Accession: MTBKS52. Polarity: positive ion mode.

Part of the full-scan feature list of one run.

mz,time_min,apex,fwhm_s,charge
142.993,12.13,1.1e1,3,-
144.976,12.13,1.0e1,4,-
436.277,12.15,1.8e1,3,-
130.012,12.15,1.1e1,7,-
580.286,12.16,1.5e1,5,-
415.299,12.17,2.6e1,6,-
112.513,12.18,1.9e1,6,-
241.886,12.18,1.6e1,6,-
153.962,12.19,1.0e1,4,-
158.963,12.19,5.2e1,10,-
139.987,12.19,4.4e1,9,-
394.348,12.20,2.2e1,4,-
130.966,12.20,1.5e1,5,-
276.626,12.20,1.0e1,5,-
596.261,12.20,1.0e1,2,-
296.144,12.21,1.1e1,4,-
579.285,12.22,5.8e1,7,1
480.309,12.22,3.2e1,4,-
101.066,12.22,1.6e1,4,-
165.982,12.22,1.4e1,4,-
597.294,12.23,3.2e1,8,-
141.002,12.23,1.8e1,4,-
327.249,12.24,1.4e1,6,-
524.355,12.25,2.8e1,3,-
130.011,12.26,1.2e1,7,-
101.005,12.27,8.9e0,5,-
112.519,12.28,2.0e1,8,-
178.990,12.28,7.1e0,5,-
184.984,12.30,3.5e1,10,-
380.340,12.30,1.7e1,10,-
158.000,12.30,1.7e1,7,-
128.953,12.30,1.3e1,3,-
449.269,12.30,8.1e0,4,-
138.971,12.33,1.1e1,5,-
143.961,12.35,4.5e1,33,-
243.883,12.35,1.7e1,7,-
137.966,12.35,1.2e1,3,-
142.988,12.36,1.6e1,2,-
163.991,12.38,7.1e0,3,-
415.311,12.39,1.3e1,5,-
159.972,12.39,9.0e0,4,-
114.014,12.39,8.1e0,9,-
335.262,12.40,4.5e1,8,-
141.989,12.40,1.9e1,5,-
101.071,12.40,1.5e1,5,-
154.964,12.40,1.5e1,4,-
313.905,12.41,9.1e0,4,-
115.966,12.42,3.0e1,8,-
138.978,12.42,8.1e0,7,-
139.990,12.43,5.3e1,6,-
112.956,12.43,9.1e0,6,-
357.264,12.43,8.1e0,3,-
153.956,12.44,8.1e0,4,-
141.963,12.45,5.3e1,7,-
128.950,12.45,2.3e1,7,-
184.988,12.46,3.7e1,12,-
143.957,12.46,3.9e1,9,-
112.085,12.46,8.1e0,5,-
178.992,12.46,8.1e0,5,-
101.069,12.47,1.4e1,10,-
138.969,12.47,1.3e1,5,-
113.965,12.48,4.1e1,23,-
241.880,12.48,1.9e1,4,-
154.988,12.48,1.6e1,4,-
480.303,12.50,3.8e1,4,-
158.000,12.50,1.9e1,5,-
130.966,12.50,1.1e1,10,-
156.992,12.50,7.8e0,5,-
112.518,12.51,2.1e1,8,-
125.968,12.51,8.1e0,8,-
561.381,12.51,8.1e0,4,-
111.523,12.52,3.5e1,4,-
433.224,12.52,1.2e1,5,-
114.968,12.53,9.1e0,3,-
468.394,12.56,1.2e1,4,-
412.198,12.57,9.1e0,4,-
165.988,12.57,1.5e1,9,-
144.977,12.59,1.3e1,6,-
140.996,12.61,2.6e1,10,-
149.023,12.62,4.1e1,7,-
111.978,12.62,1.2e1,4,-
142.993,12.62,1.2e1,6,-
100.508,12.63,5.2e1,32,-
101.506,12.63,9.7e0,10,-
141.000,12.64,2.0e1,12,-
101.509,12.64,1.0e1,5,-
219.991,12.64,7.1e0,5,-
158.962,12.65,4.4e1,12,-
243.887,12.65,2.2e1,5,-
380.333,12.67,8.7e0,4,-
130.004,12.68,9.7e0,5,-
468.391,12.68,2.3e1,5,-
223.987,12.69,1.6e1,14,-
130.010,12.69,1.1e1,3,-
115.964,12.72,3.1e1,21,-
140.993,12.72,2.1e1,6,-
451.364,12.72,1.1e1,4,-
178.991,12.72,1.0e1,5,-
143.962,12.76,4.2e1,22,-
141.963,12.76,4.2e1,3,-
452.378,12.76,1.3e1,4,-
429.318,12.77,3.2e1,5,-
186.973,12.77,3.0e1,3,-
154.971,12.77,1.8e1,5,-
408.351,12.78,1.5e1,5,-
100.958,12.78,9.1e0,5,-
125.965,12.78,8.1e0,7,-
100.010,12.79,2.2e1,11,-
468.380,12.79,1.9e1,5,-
158.002,12.79,1.5e1,6,-
556.444,12.79,8.1e0,4,-
184.985,12.80,4.2e1,23,-
142.986,12.80,1.2e1,4,-
117.960,12.81,1.7e1,24,-
140.995,12.82,2.8e1,4,-
137.961,12.82,1.2e1,4,-
158.960,12.84,3.9e1,4,-
145.961,12.84,2.2e1,5,-
117.955,12.85,1.3e1,6,-
165.984,12.85,2.4e1,16,-
366.366,12.86,2.6e1,8,-
385.297,12.86,1.8e1,3,-
245.882,12.87,1.3e1,3,-
154.968,12.91,1.5e1,6,-
471.247,12.91,1.5e1,4,-
408.363,12.91,1.4e1,5,-
138.977,12.91,1.1e1,7,-
158.964,12.92,3.2e1,5,-
565.195,12.92,1.6e1,5,-
184.988,12.93,4.5e1,7,-
429.311,12.93,2.8e1,3,1
101.507,12.93,1.0e1,5,-
130.969,12.95,1.3e1,6,-
113.015,12.95,2.9e1,29,-
145.952,12.95,1.8e1,5,-
142.993,12.95,1.4e1,3,-
302.973,12.95,9.7e0,2,-
531.273,12.96,3.2e1,8,-
385.296,12.96,3.1e1,4,-
130.009,12.96,8.1e0,2,-
509.281,12.97,5.1e1,11,-
408.373,12.97,2.3e1,6,-
141.983,12.98,3.9e1,6,-
546.309,12.98,1.7e1,4,-
165.989,12.98,1.5e1,7,-
112.517,12.99,2.7e1,22,-
138.983,13.00,1.6e1,3,-
184.983,13.01,4.3e1,7,-
339.267,13.01,1.1e1,3,-
140.999,13.01,2.6e1,5,-
157.996,13.01,1.9e1,7,-
111.980,13.01,8.6e0,8,-
137.966,13.02,1.3e1,5,-
531.403,13.04,5.5e1,5,1
890.550,13.04,2.0e1,3,-
874.515,13.04,1.9e1,4,-
465.214,13.05,3.4e1,4,-
101.506,13.05,1.4e1,5,-
113.964,13.06,2.8e1,17,-
241.880,13.06,1.7e1,3,-
570.433,13.06,1.5e1,4,-
465.723,13.06,1.1e1,3,-
140.996,13.06,4.1e1,6,-
112.515,13.06,2.5e1,4,-
143.958,13.07,4.2e1,9,-
108.958,13.08,9.9e0,3,-
141.956,13.09,2.9e1,4,-
113.013,13.09,2.1e1,5,-
117.959,13.09,2.0e1,3,-
100.012,13.10,1.7e1,7,-
158.002,13.10,1.7e1,5,-
142.987,13.10,1.4e1,5,-
112.519,13.12,2.8e1,5,-
890.524,13.12,2.5e1,3,-
531.390,13.13,4.6e1,4,-
465.213,13.13,2.8e1,4,-
114.015,13.13,8.9e0,6,-
113.018,13.14,2.0e1,3,-
712.454,13.14,1.3e1,2,-
408.354,13.14,1.2e1,5,-
466.208,13.15,1.7e1,3,-
110.017,13.16,2.7e1,4,-
241.884,13.17,2.2e1,6,-
157.997,13.17,1.5e1,4,-
353.268,13.18,3.1e1,4,-
145.952,13.20,2.1e1,6,-
165.986,13.20,1.9e1,5,-
143.962,13.21,4.5e1,7,-
141.983,13.21,3.8e1,5,-
243.887,13.23,3.8e1,3,-
156.991,13.23,1.3e1,5,-
284.907,13.23,1.3e1,4,-
128.950,13.24,1.1e1,4,-
367.375,13.25,1.7e1,4,-
531.383,13.25,1.5e1,9,-
149.018,13.25,8.1e0,6,-
110.018,13.26,2.8e1,19,-
417.245,13.27,3.9e1,5,-
223.994,13.27,1.5e1,4,-
158.001,13.27,1.4e1,4,-
418.236,13.27,1.2e1,5,-
102.091,13.27,8.1e0,5,-
182.965,13.28,2.8e1,4,-
435.243,13.28,2.3e1,4,-
182.187,13.28,8.1e0,2,-
140.995,13.29,3.2e1,6,-
491.167,13.29,2.6e1,5,-
145.958,13.29,1.5e1,4,-
186.974,13.30,3.7e1,4,-
243.883,13.30,3.3e1,7,-
338.274,13.30,2.4e1,5,-
141.982,13.33,2.9e1,4,-
367.372,13.34,1.6e1,4,-
101.072,13.34,1.5e1,8,-
101.008,13.34,1.0e1,19,-
435.251,13.35,2.8e1,3,-
482.409,13.35,8.1e0,5,-
140.993,13.36,3.2e1,3,-
364.337,13.36,8.1e0,4,-
493.170,13.39,9.1e0,4,-
465.393,13.39,9.1e0,5,-
112.519,13.39,2.2e1,4,-
145.953,13.39,1.7e1,2,-
154.973,13.39,1.5e1,4,-
137.964,13.39,1.3e1,6,-
156.983,13.39,9.1e0,3,-
101.506,13.40,1.4e1,3,-
115.965,13.42,3.2e1,37,-
158.962,13.42,2.4e1,7,-
157.994,13.42,1.0e1,4,-
531.384,13.44,1.2e1,5,-
117.958,13.44,1.0e1,3,-
338.272,13.45,1.7e1,4,-
145.959,13.45,1.9e1,3,-
241.880,13.46,1.6e1,4,-
117.960,13.46,1.5e1,3,-
128.951,13.47,1.1e1,6,-
834.589,13.47,8.1e0,3,-
243.887,13.48,3.9e1,16,-
101.007,13.48,1.2e1,5,-
483.278,13.50,3.4e1,4,-
165.983,13.50,1.7e1,5,-
138.975,13.50,1.2e1,6,-
448.255,13.50,2.5e1,4,-
141.958,13.50,2.2e1,4,-
100.008,13.50,1.6e1,6,-
115.969,13.51,3.3e1,5,-
141.989,13.53,2.2e1,4,-
158.002,13.53,1.1e1,4,-
263.227,13.53,8.9e0,5,-
394.345,13.53,8.1e0,3,-
366.364,13.55,3.1e1,7,-
491.262,13.55,2.9e1,6,-
165.987,13.55,1.7e1,3,-
101.507,13.55,1.3e1,8,-
385.286,13.56,1.0e1,4,-
100.012,13.56,1.9e1,11,-
145.950,13.56,1.6e1,3,-
540.188,13.57,4.1e1,5,-
182.966,13.57,3.1e1,12,-
113.962,13.57,1.7e1,9,-
337.272,13.58,6.0e1,6,-
541.179,13.58,5.6e1,5,-
536.186,13.58,2.2e1,4,-
511.212,13.58,2.0e1,3,-
336.325,13.58,1.8e1,5,-
128.948,13.58,9.5e0,9,-
538.188,13.59,1.6e1,4,-
506.249,13.60,3.2e1,4,-
1019.422,13.60,1.0e1,4,-
448.248,13.61,6.0e1,4,-
578.193,13.61,2.7e1,6,-
291.609,13.61,2.2e1,5,-
338.268,13.61,1.8e1,4,-
966.541,13.61,4.9e1,8,-
538.181,13.61,2.9e1,3,-
110.016,13.61,2.2e1,8,-
484.272,13.62,4.1e1,6,-
1021.462,13.62,3.2e1,4,-
158.002,13.62,1.3e1,4,-
271.094,13.63,3.9e1,12,-
115.964,13.63,3.0e1,4,-
532.348,13.63,1.9e1,5,-
587.343,13.63,9.1e0,3,-
290.608,13.64,5.6e1,7,-
987.518,13.64,2.2e1,7,-
528.328,13.64,1.7e1,3,-
304.973,13.65,3.8e1,7,-
511.219,13.65,3.4e1,4,2
521.222,13.65,1.7e1,6,-
284.906,13.65,1.4e1,5,-
715.198,13.65,7.1e0,3,-
113.964,13.66,1.7e1,6,-
578.180,13.67,2.9e1,3,-
223.992,13.67,2.6e1,4,-
422.389,13.67,1.2e1,4,-
111.115,13.67,7.1e0,3,-
538.171,13.68,1.4e1,4,-
291.607,13.69,2.3e1,3,-
511.733,13.69,1.1e1,4,-
337.278,13.70,3.3e1,7,-
182.963,13.70,2.4e1,6,-
543.168,13.70,1.3e1,5,-
101.009,13.70,1.2e1,3,-
290.611,13.71,4.4e1,4,-
401.286,13.71,8.5e0,4,-
917.493,13.71,8.1e0,8,-
536.192,13.72,1.8e1,4,-
115.969,13.72,2.3e1,7,-
142.989,13.72,2.0e1,3,-
140.951,13.73,7.4e0,5,-
141.980,13.74,4.1e1,3,-
584.465,13.74,1.1e1,5,-
542.180,13.75,1.2e1,3,-
511.740,13.75,8.1e0,2,-
341.354,13.76,2.2e1,3,-
101.071,13.76,2.1e1,20,-
878.634,13.76,1.5e1,4,-
125.967,13.76,7.4e0,4,-
112.962,13.76,7.1e0,5,-
271.096,13.77,2.1e1,5,-
117.957,13.77,1.2e1,3,-
243.887,13.78,3.8e1,6,-
556.433,13.78,1.3e1,4,-
114.017,13.78,1.3e1,5,-
336.320,13.78,2.2e1,6,-
795.526,13.78,1.5e1,5,-
491.165,13.78,9.9e0,3,-
790.582,13.79,1.9e1,5,-
154.968,13.79,1.0e1,4,-
417.239,13.80,2.4e1,4,-
484.380,13.80,8.1e0,4,-
338.276,13.81,9.1e0,5,-
525.367,13.82,2.5e1,3,-
113.964,13.82,2.0e1,5,-
111.520,13.84,5.9e1,91,-
142.989,13.84,2.3e1,12,-
818.594,13.84,1.2e1,5,-
101.006,13.84,8.1e0,3,-
145.957,13.85,3.6e1,6,-
337.274,13.85,2.2e1,9,-
422.363,13.86,1.5e1,4,-
144.985,13.87,1.6e1,10,-
417.236,13.88,2.6e1,4,-
184.985,13.89,5.8e1,4,-
186.981,13.89,3.5e1,10,-
790.606,13.89,1.1e1,4,-
223.988,13.89,2.4e1,12,-
286.905,13.89,1.2e1,9,-
336.312,13.89,1.1e1,4,-
115.964,13.90,2.8e1,15,-
100.011,13.90,2.2e1,14,-
385.286,13.90,1.8e1,5,-
364.334,13.91,1.4e1,5,-
140.993,13.92,4.8e1,8,-
377.324,13.92,9.6e0,6,-
311.252,13.93,2.2e1,3,-
156.988,13.93,1.0e1,4,-
114.017,13.93,1.0e1,7,-
114.014,13.94,9.1e0,6,-
468.407,13.94,1.0e1,3,-
338.328,13.94,8.1e0,3,-
145.955,13.95,2.6e1,8,-
117.960,13.97,1.4e1,18,-
137.962,13.97,9.1e0,8,-
341.369,13.99,1.3e1,4,-
571.460,13.99,1.2e1,10,-
182.189,14.00,9.1e0,4,-
100.956,14.00,1.0e1,3,-
578.551,14.01,7.1e0,5,-
617.418,14.02,1.3e1,4,-
658.480,14.02,8.1e0,3,-
100.014,14.03,1.5e1,4,-
186.983,14.04,2.8e1,6,-
111.518,14.05,5.4e1,4,-
245.880,14.05,2.3e1,6,-
110.015,14.05,2.1e1,6,-
795.528,14.05,9.1e0,4,-
142.993,14.06,2.1e1,7,-
223.989,14.06,1.9e1,6,-
526.427,14.06,1.8e1,9,-
380.326,14.06,9.1e0,3,-
424.366,14.07,1.4e1,6,-
115.966,14.08,3.1e1,6,-
138.975,14.08,1.2e1,4,-
438.385,14.08,8.2e0,8,-
140.998,14.09,4.5e1,10,-
113.960,14.09,1.2e1,5,-
182.962,14.10,3.6e1,4,-
337.270,14.10,2.7e1,4,-
101.071,14.11,2.1e1,6,-
417.231,14.11,1.3e1,4,-
101.510,14.11,1.1e1,4,-
245.225,14.11,1.0e1,6,-
399.304,14.11,1.3e1,3,-
337.278,14.12,3.3e1,3,-
113.967,14.13,1.5e1,9,-
599.420,14.13,1.1e1,5,-
114.017,14.13,9.1e0,7,-
111.979,14.13,7.3e0,4,-
